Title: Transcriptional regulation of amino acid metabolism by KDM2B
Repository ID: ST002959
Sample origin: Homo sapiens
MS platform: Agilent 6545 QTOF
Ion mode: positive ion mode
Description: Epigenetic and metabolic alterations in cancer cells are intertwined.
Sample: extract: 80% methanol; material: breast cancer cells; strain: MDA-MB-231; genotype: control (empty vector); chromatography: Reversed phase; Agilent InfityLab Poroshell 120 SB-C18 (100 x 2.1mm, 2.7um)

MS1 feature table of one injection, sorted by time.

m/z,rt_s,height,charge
433.3304,240,2.0e5,-
184.9851,240,1.8e5,-
491.1430,241,1.2e6,1
211.1069,243,4.8e5,-
246.1437,244,3.5e5,1
120.9802,245,1.9e5,-
543.1739,245,6.6e5,1
272.0900,245,4.0e5,2
127.0387,246,3.8e5,-
206.1016,246,3.0e5,-
266.0685,246,2.3e5,-
234.1331,246,2.2e5,-
319.1122,247,2.5e5,1
232.1538,248,1.2e6,1
263.0949,248,1.2e6,1
265.1211,248,4.7e5,-
221.0914,248,2.9e5,-
102.9704,248,2.7e5,-
127.9789,248,1.7e5,-
472.2388,249,2.0e5,1
215.0480,250,3.2e5,-
208.0632,251,3.6e5,-
310.1273,251,2.4e5,-
564.3472,253,3.0e5,2
376.5670,253,5.5e5,3
295.1282,254,5.1e5,1
311.1230,254,2.6e5,1
251.0768,255,2.8e5,-
160.0963,256,3.9e5,-
227.1022,256,3.6e5,-
192.0864,256,2.0e5,-
281.1485,257,1.2e6,1
127.9790,257,1.9e5,-
169.1219,257,1.8e5,-
247.1282,258,1.0e6,-
261.1438,258,4.0e5,-
439.1813,259,3.2e5,1
491.1428,260,3.2e5,1
263.0687,260,2.4e5,-
194.1172,262,4.8e5,-
483.1202,264,3.1e5,1
434.1210,265,4.9e5,1
260.1602,265,8.3e5,1
204.0862,265,2.6e5,-
449.2230,266,2.3e5,1
352.6938,268,3.9e5,2
320.0422,269,1.3e6,1
90.0553,269,4.4e5,-
304.0691,269,3.4e5,-
305.0548,269,3.3e5,-
307.1855,269,3.2e5,1
98.0233,269,2.7e5,-
335.1970,269,2.5e5,-
518.2681,269,1.8e5,-
461.2088,270,1.1e6,1
184.0961,270,8.4e5,-
290.1751,270,8.4e5,-
492.1377,270,7.1e5,-
245.1169,270,6.4e5,-
422.2483,270,4.5e5,-
238.1067,270,4.2e5,-
439.2274,270,3.7e5,-
447.2140,270,3.4e5,-
258.0735,270,3.1e5,-
473.2091,270,2.5e5,-
309.0051,270,2.2e5,-
367.1867,270,2.1e5,-
310.0136,270,1.9e5,-
477.1749,270,1.8e5,-
328.0857,270,1.7e5,-
306.0634,270,1.7e5,-
247.1006,271,5.4e5,2
158.1535,271,2.8e5,-
346.1597,272,2.7e5,-
188.1275,272,1.8e5,-
194.0070,274,2.5e5,-
209.1012,274,1.8e5,-
189.1226,276,1.0e6,-
240.1797,277,3.4e5,-
152.1279,278,9.7e5,-
180.1589,278,6.3e5,-
135.1012,278,5.7e5,-
212.1487,278,3.4e5,-
302.1956,279,4.3e5,1
247.6026,279,1.7e5,-
493.1956,279,9.9e5,1
243.1334,280,7.4e5,1
449.2230,281,2.7e5,1
222.1117,282,3.6e5,-
362.0998,283,1.7e5,-
382.1964,283,3.3e5,1
134.9961,288,8.0e5,-
197.0056,288,1.7e5,-
208.0631,288,4.0e5,-
239.1053,289,2.8e5,-
206.1017,291,5.3e5,1
218.1378,291,3.9e5,-
231.1698,291,2.4e5,-
384.1134,291,2.4e5,1
133.0792,291,1.4e6,1
146.1171,291,9.9e5,1
119.0855,292,3.9e5,-
235.1685,292,2.0e5,-
203.1383,293,2.0e5,-
159.1124,293,1.4e6,-
412.7104,294,3.7e5,2
136.0212,294,2.6e5,-
235.1106,295,6.1e5,1
297.1103,295,1.8e5,-
120.0655,295,1.7e5,-
234.1331,296,2.0e5,-
117.1022,297,5.8e5,-
180.1588,299,1.2e6,-
135.1011,299,1.2e6,-
224.1658,299,2.7e5,-
245.0585,300,6.6e5,-
290.1163,300,2.2e5,1
90.0916,300,1.9e5,-
313.6838,300,1.7e5,2
238.1067,301,1.4e6,-
188.1276,301,1.8e5,-
260.1599,302,3.1e5,-
205.0025,303,2.1e5,-
146.1171,304,4.4e5,-
253.1174,305,1.4e6,1
280.1284,305,1.1e6,1
113.0596,305,3.4e5,-
288.1951,305,3.3e5,-
197.1280,305,2.7e5,-
232.1799,305,1.9e5,-
367.1484,307,5.6e5,1
243.1819,307,2.6e5,2
165.1117,309,2.9e5,-
182.1384,309,1.8e5,-
232.1538,310,2.6e5,1
204.1222,310,2.4e5,-
129.0544,310,1.7e5,-
216.1952,310,1.8e5,-
200.0912,311,4.3e5,-
235.1686,311,2.1e5,-
294.1440,312,1.3e6,-
305.0208,313,1.3e6,1
144.0803,313,1.2e6,-
304.0128,313,8.5e5,-
289.0485,313,6.6e5,-
203.0807,313,2.3e5,-
143.0706,313,2.3e5,-
91.0544,313,2.2e5,-
463.1056,313,2.0e5,1
237.0864,313,1.9e5,-
149.9969,313,1.8e5,-
258.0076,313,1.8e5,-
118.0651,314,1.1e6,-
227.0781,314,9.6e5,1
250.1543,314,3.4e5,-
336.0396,314,2.4e5,1
221.0914,314,2.0e5,-
229.1539,314,1.9e5,-
295.1647,314,4.3e5,1
218.1378,314,3.4e5,-
251.1016,314,1.7e5,-
158.0834,315,5.0e5,-
223.1071,315,2.6e5,-
231.1697,317,4.8e5,-
194.1172,317,4.8e5,-
338.2042,318,7.0e5,3
229.1175,319,2.7e5,-
264.1433,319,2.1e5,1
167.1539,319,2.0e5,-
506.8039,319,2.4e5,2
428.7472,319,1.8e5,2
237.1225,321,1.1e6,1
274.1750,321,5.7e5,1
347.1913,321,3.2e5,-
324.0925,322,1.0e6,1
338.1080,322,4.2e5,-
150.0580,322,2.7e5,-
323.0960,322,2.5e5,-
356.1185,322,1.9e5,-
253.1208,323,1.4e6,1
136.0614,323,9.8e5,-
118.0861,324,4.6e5,-
190.0528,324,2.8e5,-
340.0866,324,1.9e5,-
232.1799,324,1.7e5,-
270.1677,325,2.0e5,2
109.1012,325,1.9e5,-
307.1313,326,2.1e5,-
281.1126,326,9.8e5,1
413.2019,326,2.5e5,-
310.1485,326,2.3e5,1
135.1012,327,1.5e6,-
152.1278,327,4.1e5,-
180.1588,327,2.8e5,-
383.1478,327,1.8e5,-
192.0648,328,7.0e5,-
90.0916,329,2.1e5,-
197.0100,329,1.7e5,-
277.1171,331,3.2e5,-
270.1540,331,2.2e5,-
256.1746,333,1.4e6,1
239.1478,333,1.3e6,1
284.2056,333,3.2e5,-
1094.1912,333,3.2e5,2
1094.9460,333,2.1e5,-
229.1538,333,2.0e5,-
875.9592,333,1.8e5,-
1094.4428,334,3.6e5,-
875.5536,334,1.8e5,-
875.7569,334,1.7e5,-
332.1802,335,1.8e5,-
160.0421,337,1.1e6,-
178.0525,337,5.0e5,-
393.1799,338,1.0e6,1
377.1845,338,2.7e5,1
204.1007,338,2.1e5,2
258.6621,341,1.3e6,2
279.1361,343,1.0e6,1
293.1523,343,2.1e5,1
486.7486,343,1.9e5,2
527.1800,345,5.6e5,1
264.0933,345,4.3e5,2
181.0283,345,1.8e5,-
197.0055,345,1.7e5,-
269.0948,348,3.2e5,1
247.0739,350,9.7e5,-
190.1069,351,3.9e5,-
421.2548,351,1.9e5,1
129.0909,352,6.6e5,-
160.1328,352,6.5e5,-
120.0805,352,3.5e5,-
147.1012,352,2.2e5,-
216.1952,352,1.9e5,-
302.1590,355,1.9e5,1
277.1173,355,1.7e5,-
419.1972,356,3.7e5,2
333.1545,356,1.9e5,-
246.1693,357,6.1e5,-
527.1801,357,7.3e5,1
264.0935,357,5.2e5,2
238.0737,359,2.9e5,-
252.0894,359,2.0e5,-
143.1064,360,2.8e5,-
105.0337,361,8.2e5,-
225.1226,361,3.3e5,-
601.3345,361,2.9e5,1
217.0964,362,5.0e5,-
457.2517,362,2.1e5,2
109.0648,362,1.8e5,-
292.1742,363,2.2e5,-
197.0101,363,1.8e5,-
247.0739,364,4.5e5,-
264.1433,364,2.2e5,-
181.0284,364,2.0e5,-
167.1063,364,1.9e5,-
103.0866,364,3.2e5,-
470.6153,365,1.9e5,3
644.3362,366,2.7e5,1
149.9971,367,2.2e5,-
248.0334,367,1.9e5,-
166.9845,368,5.8e5,-
191.9714,368,2.7e5,-
181.0376,368,2.0e5,-
354.1746,369,2.0e5,-
152.0701,369,1.7e5,-
136.9892,369,1.5e6,-
185.9735,369,4.3e5,-
205.9873,369,4.2e5,-
194.0070,369,4.0e5,-
104.9635,369,3.8e5,-
161.9808,369,3.7e5,-
168.9797,369,2.4e5,-
168.0074,370,1.8e5,-
424.1701,371,2.2e5,1
172.0057,371,5.8e5,-
533.7794,371,5.8e5,2
254.1013,371,5.0e5,1
219.0305,373,1.7e5,-
252.1226,373,1.7e5,-
260.1482,374,2.9e5,-
338.1703,374,2.6e5,1
83.0859,374,1.7e5,-
221.5766,376,3.1e5,-
314.1798,376,2.5e5,1
295.1285,377,7.7e5,1
283.1745,377,3.5e5,-
329.1490,377,2.7e5,1
653.3058,378,1.3e6,2
230.1382,378,1.9e5,-
245.1853,381,1.9e5,-
520.2380,382,1.8e5,2
304.1910,383,1.4e6,-
259.1326,383,1.0e6,-
104.0708,383,6.9e5,-
202.1070,383,6.4e5,-
256.1144,383,6.3e5,1
216.1223,383,4.6e5,-
349.1939,383,3.8e5,-
333.0493,383,3.6e5,-
321.2015,383,3.3e5,-
334.0581,383,3.0e5,-
614.3318,383,2.6e5,3
263.1417,383,2.3e5,-
348.1983,383,2.2e5,-
466.5175,383,2.2e5,-
268.1033,383,1.9e5,-
198.1120,383,1.9e5,-
261.1260,383,4.7e5,-
786.1638,383,4.3e5,1
293.1522,383,3.3e5,-
409.2078,388,1.0e6,1
116.0706,389,8.7e5,-
701.3342,390,4.4e5,2
341.1157,390,2.6e5,1
364.7019,392,7.3e5,2
252.1226,394,3.4e5,-
180.1015,394,1.9e5,-
304.1746,395,5.4e5,1
260.1483,395,2.9e5,-
662.3312,395,1.8e5,3
332.2062,397,4.8e5,-
251.6647,398,1.2e6,2
502.3217,398,4.6e5,1
190.0529,398,3.2e5,-
311.1262,398,2.0e5,-
392.1799,399,6.0e5,1
91.0546,399,3.5e5,1
313.1206,399,2.3e5,-
332.1375,400,3.7e5,-
632.7973,402,4.5e5,2
149.1168,402,3.3e5,-
703.7143,402,2.8e5,3
528.2875,402,2.4e5,-
528.0365,402,2.3e5,2
442.5923,403,1.3e6,3
190.1069,403,1.1e6,-
287.0799,403,8.3e5,-
663.3855,403,3.8e5,2
276.1437,403,3.0e5,-
144.1016,403,2.2e5,-
301.1866,404,6.7e5,2
415.2289,404,1.8e5,-
109.0648,404,1.8e5,-
169.0855,405,4.3e5,-
319.1934,405,2.6e5,-
153.0907,408,3.0e5,-
216.1590,408,2.3e5,-
220.1175,409,8.8e5,1
111.0805,409,3.7e5,-
97.0650,409,3.0e5,-
682.3292,410,4.2e5,2
320.2058,410,2.5e5,-
194.1172,411,4.3e5,1
529.2962,411,1.8e5,1
332.2062,411,3.7e5,-
372.2586,411,1.7e5,1
290.1586,412,1.1e6,1
457.1098,412,6.3e5,1
327.1998,412,3.9e5,-
358.2060,412,3.7e5,1
248.1483,416,3.3e5,-
194.1744,417,7.6e5,-
262.1644,417,6.0e5,1
243.1333,417,3.7e5,-
276.1796,417,3.6e5,-
235.1686,417,2.2e5,-
328.1424,417,1.8e5,2
280.1747,417,1.7e5,-
166.1434,418,5.0e5,-
131.1065,418,2.5e5,-
219.1120,418,1.1e6,-
95.0857,418,5.6e5,-
165.9877,418,2.0e5,-
202.0858,419,3.0e5,-
180.0803,420,3.1e5,-
450.7598,422,3.7e5,2
799.9153,422,3.4e5,-
640.1335,422,3.2e5,-
232.1538,422,3.0e5,1
639.9326,422,2.8e5,-
381.2044,422,2.6e5,2
640.3333,422,2.2e5,-
799.4114,422,2.1e5,1
799.6633,423,3.7e5,2
271.1758,423,2.3e5,2
383.5562,424,1.8e5,3
192.1014,425,5.0e5,-
353.6804,426,3.0e5,2
423.2519,426,2.2e5,2
320.1692,426,2.1e5,-
149.1168,427,8.2e5,-
387.2596,427,2.0e5,-
178.0858,427,1.7e5,-
774.8512,429,1.7e5,1
766.8536,430,3.7e5,2
721.3554,430,1.9e5,2
302.2068,430,7.1e5,1
278.1589,431,3.1e5,-
301.1866,432,6.8e5,2
127.1116,432,2.6e5,-
